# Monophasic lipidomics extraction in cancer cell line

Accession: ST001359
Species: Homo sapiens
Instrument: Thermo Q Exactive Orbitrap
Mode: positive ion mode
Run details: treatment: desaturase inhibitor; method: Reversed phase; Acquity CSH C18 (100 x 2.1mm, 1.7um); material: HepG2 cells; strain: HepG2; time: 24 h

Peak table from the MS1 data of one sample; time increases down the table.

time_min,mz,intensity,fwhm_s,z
14.70,992.8623,5.6e5,8,-
14.70,975.9782,5.5e5,4,1
14.70,479.3925,4.8e5,6,-
14.70,380.2793,4.8e5,5,-
14.70,492.4049,4.5e5,6,-
14.70,409.3828,3.6e5,4,-
14.70,874.8582,3.6e5,6,-
14.70,989.9916,3.4e5,7,-
14.70,751.5627,2.4e5,6,-
14.70,821.7441,2.2e5,14,-
14.70,861.7704,2.0e5,4,-
14.70,1010.9091,1.9e5,8,-
14.71,908.8626,3.7e6,6,1
14.71,366.2637,1.8e6,6,1
14.71,843.7420,1.3e6,5,1
14.71,1024.9239,1.2e6,6,1
14.71,864.8713,4.5e5,8,1
14.71,989.7167,3.6e5,11,-
14.71,1121.6773,2.4e5,5,-
14.71,700.6274,2.3e5,6,-
14.71,249.2535,2.0e5,6,-
14.73,1022.9080,4.3e5,4,-
14.73,873.7888,3.1e5,6,-
14.73,837.7750,2.6e5,11,-
14.73,846.7547,2.3e5,23,-
14.73,419.3153,1.9e5,9,-
14.75,921.7879,4.1e6,8,1
14.75,911.7457,1.6e6,8,1
14.75,869.8284,1.3e6,4,1
14.75,591.5350,1.2e6,8,1
14.75,834.7925,6.4e5,6,1
14.75,808.7742,6.1e5,5,1
14.75,822.7127,5.4e5,4,1
14.75,663.4538,4.7e5,6,1
14.75,617.5509,4.3e5,5,1
14.75,338.3414,3.7e5,16,-
14.75,520.5088,2.6e5,7,-
14.75,1121.9987,2.4e5,13,-
14.75,680.4794,2.3e5,6,1
14.77,391.2841,4.6e6,10,1
14.77,386.3779,4.1e6,4,1
14.77,673.5893,2.8e6,6,1
14.77,651.6079,1.5e6,5,1
14.77,885.7305,1.2e6,8,1
14.77,287.2732,1.0e6,4,1
14.77,257.2263,8.8e5,4,1
14.77,243.2106,7.1e5,4,1
14.77,259.2419,6.8e5,4,-
14.77,273.2576,5.2e5,4,-
14.77,937.7608,5.2e5,6,1
14.77,301.2889,5.0e5,4,-
14.77,367.3363,4.7e5,6,1
14.77,737.6954,4.4e5,4,1
14.77,313.2891,3.8e5,4,-
14.77,285.2575,2.8e5,4,-
14.77,429.4092,2.6e5,4,-
14.77,247.2418,2.5e5,4,-
14.77,794.7243,2.2e5,9,1
14.77,563.5034,2.1e5,5,1
14.77,865.4704,2.0e5,7,-
14.78,642.6187,1.1e6,4,1
14.78,993.9324,3.5e5,4,1
14.78,738.7343,2.6e5,4,-
14.78,689.5627,2.6e5,5,1
14.78,410.3782,2.1e5,4,-
14.79,985.8180,8.2e5,8,1
14.79,1011.8337,5.0e5,7,1
14.79,860.8068,2.6e5,4,1
14.80,694.6497,1.9e6,5,1
14.80,959.8025,1.4e6,11,1
14.80,1032.8954,1.4e6,7,1
14.80,269.0993,5.6e5,14,-
14.80,947.8069,5.6e5,6,1
14.80,1038.9427,4.6e5,5,1
14.80,699.6059,3.4e5,4,-
14.80,1064.9590,2.3e5,8,-
14.81,942.8475,5.7e6,8,1
14.81,1006.8791,5.2e6,7,1
14.81,933.7877,5.0e6,4,1
14.81,998.9106,4.2e6,4,1
14.81,973.8983,3.4e6,4,-
14.81,1012.9257,1.9e6,5,1
14.81,949.7633,6.7e5,5,1
14.81,1050.9406,5.7e5,6,1
14.81,1076.9584,4.4e5,4,1
14.81,1015.7320,3.7e5,6,-
14.82,1053.7462,3.6e5,4,1
14.82,1027.7311,3.2e5,4,-
14.82,281.1649,2.5e5,11,-
14.83,968.8623,1.2e6,7,1
14.83,857.7569,1.1e6,5,1
14.83,720.6651,8.8e5,5,1
14.83,382.8657,5.3e5,5,-
14.83,262.9068,4.0e5,5,-
14.83,1016.0100,2.9e5,4,-
14.85,366.2640,3.3e6,5,1
14.85,888.8756,1.1e6,4,1
14.85,914.8894,1.1e6,6,1
14.85,380.2794,1.0e6,5,1
14.85,492.4048,9.0e5,5,-
14.85,301.1409,8.6e5,5,1
14.85,975.9757,5.2e5,2,1
14.85,249.2534,5.0e5,5,-
14.85,1001.9913,4.5e5,6,1
14.85,989.9923,3.8e5,4,-
14.85,413.2659,2.6e5,5,-
14.86,746.6824,8.8e5,5,1
14.86,1055.7629,7.3e5,3,1
14.86,994.8833,4.1e5,11,1
14.86,1149.7083,4.1e5,3,-
14.86,600.6081,2.7e5,4,-
14.88,1014.9424,4.6e6,5,1
14.88,383.3670,2.3e6,5,1
14.88,1029.7453,1.6e6,3,1
14.88,951.7781,1.3e6,4,1
14.88,1058.9074,3.2e5,4,-
14.89,926.7640,2.2e6,9,1
14.89,631.5649,1.1e6,6,1
14.90,887.8056,1.1e6,4,-
14.90,904.1195,1.1e6,6,-
14.91,577.5192,3.8e6,5,1
14.91,603.5353,1.8e6,6,1
14.91,878.1334,1.0e6,5,1
14.92,861.7945,9.3e5,5,-
14.93,579.5352,4.3e6,5,1
14.93,925.7611,3.9e6,10,-
14.93,921.8653,3.6e6,11,1
14.93,899.7451,3.5e6,6,1
14.93,888.8077,1.0e6,6,1
14.93,772.6990,5.4e5,5,-
14.94,551.5031,4.7e5,6,-
14.94,940.8282,3.5e5,4,-
14.94,857.8293,2.9e5,4,-
14.95,438.3798,2.3e5,180,-
14.95,355.2885,2.0e5,22,-
14.97,1003.7296,1.4e6,6,1
14.97,1026.9420,1.0e6,9,1
14.97,1040.9565,4.0e5,13,1
14.97,798.7121,2.7e6,4,1
14.97,1055.7642,3.9e5,6,1
14.97,938.8103,2.2e5,4,-
14.98,982.8788,4.8e6,6,1
14.98,1032.8941,3.2e5,3,1
14.98,570.4586,2.1e5,100,1
14.98,1101.7085,2.1e5,4,-
14.99,961.8196,9.8e5,10,1
14.99,750.5600,5.6e5,180,-
14.99,916.9028,5.2e5,11,1
14.99,1123.6901,3.6e5,5,1
14.99,1007.8808,3.4e5,5,-
14.99,1149.7080,3.1e5,6,1
14.99,424.3641,3.0e5,191,-
14.99,1052.9586,2.7e5,10,1
14.99,902.8890,2.3e5,4,1
14.99,593.5504,2.3e5,4,1
14.99,909.8605,2.3e5,4,-
15.01,1004.0059,3.4e5,6,-
15.01,397.3827,2.1e5,4,-
15.02,1008.8950,1.7e6,8,1
15.02,936.8928,1.5e6,10,1
15.02,871.7738,1.2e6,4,1
15.02,1017.7464,4.4e5,7,-
15.02,764.5758,3.9e5,185,-
15.02,824.7292,2.1e5,4,1
15.03,887.7481,2.2e5,4,-
15.04,411.3985,3.5e5,5,1
15.04,1060.9266,2.1e5,10,1
15.05,949.8214,9.5e5,6,1
15.05,862.8237,8.4e5,4,1
15.05,867.7820,2.0e5,4,1
15.06,923.8038,4.4e6,5,1
15.06,836.8075,9.2e5,4,1
15.06,939.7776,8.7e5,5,1
15.06,1043.7622,4.0e5,5,1
15.07,897.7888,4.7e6,8,1
15.07,913.7623,8.5e5,7,1
15.07,971.8822,6.2e5,10,-
15.07,1018.7508,2.8e5,7,1
15.07,841.7635,2.6e5,5,1
15.08,1034.9108,8.3e5,8,1
15.08,987.8355,3.4e5,9,1
15.08,1013.8494,2.2e5,7,1
15.10,970.8798,8.0e5,10,-
15.11,600.8024,4.9e5,8,-
15.11,502.8251,3.9e5,10,-
15.11,881.7599,2.0e5,13,1
15.11,480.8433,2.9e5,8,-
15.11,360.8840,2.5e5,9,-
15.12,1004.0100,2.8e5,3,1
15.12,452.8441,2.2e5,10,-
15.12,1018.0259,2.2e5,3,1
15.13,916.9068,4.7e5,4,1
15.13,886.7918,3.8e5,5,1
15.13,701.6217,3.8e5,4,1
15.13,474.8259,2.8e5,9,-
15.13,996.8957,2.1e5,11,-
15.14,696.6662,1.6e6,4,1
15.14,722.6815,4.5e5,4,1
15.14,338.3423,3.7e5,174,1
15.14,1047.9839,3.3e5,4,1
